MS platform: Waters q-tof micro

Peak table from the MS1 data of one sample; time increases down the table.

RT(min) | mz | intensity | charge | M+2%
4.35 | 759.821 | 1.7e3 | - | -
4.35 | 1172.838 | 1.4e3 | 2 | -
4.35 | 736.571 | 9.3e3 | - | -
4.35 | 790.543 | 5.5e3 | - | -
4.35 | 736.518 | 4.6e3 | - | -
4.35 | 837.615 | 2.4e3 | - | -
4.35 | 758.378 | 2.3e3 | - | -
4.36 | 758.630 | 6.7e3 | - | -
4.36 | 785.507 | 1.4e3 | - | -
4.36 | 763.531 | 8.6e3 | - | -
4.36 | 745.558 | 3.1e3 | - | -
4.36 | 651.534 | 5.9e3 | 1 | -
4.36 | 641.550 | 2.0e3 | - | -
4.36 | 624.493 | 1.4e3 | - | -
4.37 | 785.036 | 4.0e3 | - | -
4.37 | 778.540 | 4.4e3 | - | -
4.37 | 785.494 | 1.5e3 | - | -
4.38 | 743.526 | 6.2e3 | - | -
4.38 | 814.556 | 8.1e3 | - | -
4.38 | 791.543 | 1.8e3 | - | -
4.38 | 655.568 | 1.6e3 | - | -
4.39 | 763.612 | 1.5e3 | - | -
4.39 | 789.533 | 1.0e4 | - | -
4.39 | 840.571 | 5.1e3 | - | -
4.39 | 706.529 | 4.4e3 | 1 | -
4.39 | 816.605 | 3.3e3 | - | -
4.39 | 712.489 | 3.2e3 | 1 | -
4.39 | 719.529 | 2.9e3 | - | -
4.39 | 652.547 | 2.0e3 | - | -
4.39 | 744.580 | 4.1e3 | - | -
4.39 | 804.495 | 2.1e3 | - | -
4.40 | 842.596 | 1.6e3 | - | -
4.40 | 817.584 | 1.6e3 | - | -
4.40 | 841.579 | 1.7e3 | - | -
4.40 | 730.577 | 1.1e4 | - | -
4.40 | 653.549 | 1.0e4 | 1 | -
4.40 | 913.580 | 4.1e3 | 1 | -
4.40 | 790.534 | 3.9e3 | - | -
4.40 | 652.536 | 2.0e3 | - | -
4.40 | 863.557 | 1.7e3 | - | -
4.40 | 912.559 | 1.4e3 | - | -
4.40 | 685.574 | 1.3e3 | - | -
4.41 | 738.512 | 9.8e3 | 1 | -
4.41 | 830.565 | 5.5e3 | 1 | -
4.41 | 816.620 | 1.5e3 | - | -
4.41 | 591.539 | 1.3e3 | - | -
4.41 | 930.607 | 2.2e3 | 1 | -
4.41 | 822.521 | 1.9e3 | - | -
4.41 | 763.596 | 1.7e3 | 1 | -
4.41 | 846.545 | 1.3e3 | - | -
4.41 | 816.560 | 1.3e3 | - | -
4.41 | 769.595 | 5.0e3 | - | -
4.41 | 788.592 | 4.3e3 | - | -
4.41 | 864.639 | 2.7e3 | 1 | 26
4.41 | 632.561 | 2.0e3 | - | -
4.41 | 872.609 | 1.5e3 | - | -
4.42 | 719.521 | 2.4e3 | - | -
4.42 | 719.596 | 1.8e3 | - | -
4.42 | 743.561 | 9.6e3 | - | -
4.42 | 729.587 | 8.1e3 | - | -
4.42 | 518.492 | 5.1e3 | 1 | -
4.42 | 911.564 | 4.0e3 | - | -
4.42 | 856.582 | 2.7e3 | - | -
4.42 | 786.500 | 1.8e3 | - | -
4.43 | 512.504 | 2.5e3 | - | -
4.43 | 755.564 | 1.5e3 | - | -
4.43 | 508.282 | 8.5e3 | 1 | -
4.43 | 786.489 | 3.2e3 | - | -
4.44 | 705.859 | 9.7e3 | - | -
4.44 | 705.833 | 2.9e3 | - | -
4.44 | 706.020 | 2.9e3 | - | -
4.44 | 390.280 | 2.0e3 | - | -
4.44 | 791.555 | 1.4e3 | - | -
4.44 | 364.262 | 1.1e4 | 1 | -
4.44 | 385.274 | 6.1e3 | 1 | -
4.44 | 634.534 | 1.5e3 | - | -
4.44 | 786.475 | 3.0e3 | 1 | -
4.44 | 185.077 | 1.4e3 | - | -
4.45 | 633.527 | 2.2e3 | - | -
4.45 | 796.525 | 5.4e3 | 1 | -
4.45 | 731.594 | 3.0e3 | - | -
4.45 | 488.484 | 1.5e3 | - | -
4.45 | 842.569 | 5.5e3 | 1 | -
4.46 | 617.550 | 3.2e3 | 1 | -
4.46 | 830.555 | 2.8e3 | 1 | -
4.46 | 902.586 | 1.4e3 | - | -
4.46 | 822.530 | 4.1e3 | - | -
4.46 | 815.571 | 3.9e3 | 1 | -
4.46 | 821.613 | 2.0e3 | - | -
4.46 | 390.275 | 1.6e3 | - | -
4.46 | 918.607 | 1.4e3 | - | -
4.46 | 591.535 | 6.5e3 | - | -
4.46 | 784.867 | 5.6e3 | - | -
4.46 | 724.531 | 5.5e3 | - | -
4.46 | 641.551 | 4.7e3 | - | -
4.46 | 693.558 | 2.5e3 | - | -
4.47 | 790.588 | 1.8e3 | - | -
4.47 | 916.602 | 1.5e3 | - | -
4.47 | 814.572 | 1.0e4 | - | -
4.47 | 822.539 | 4.8e3 | 1 | -
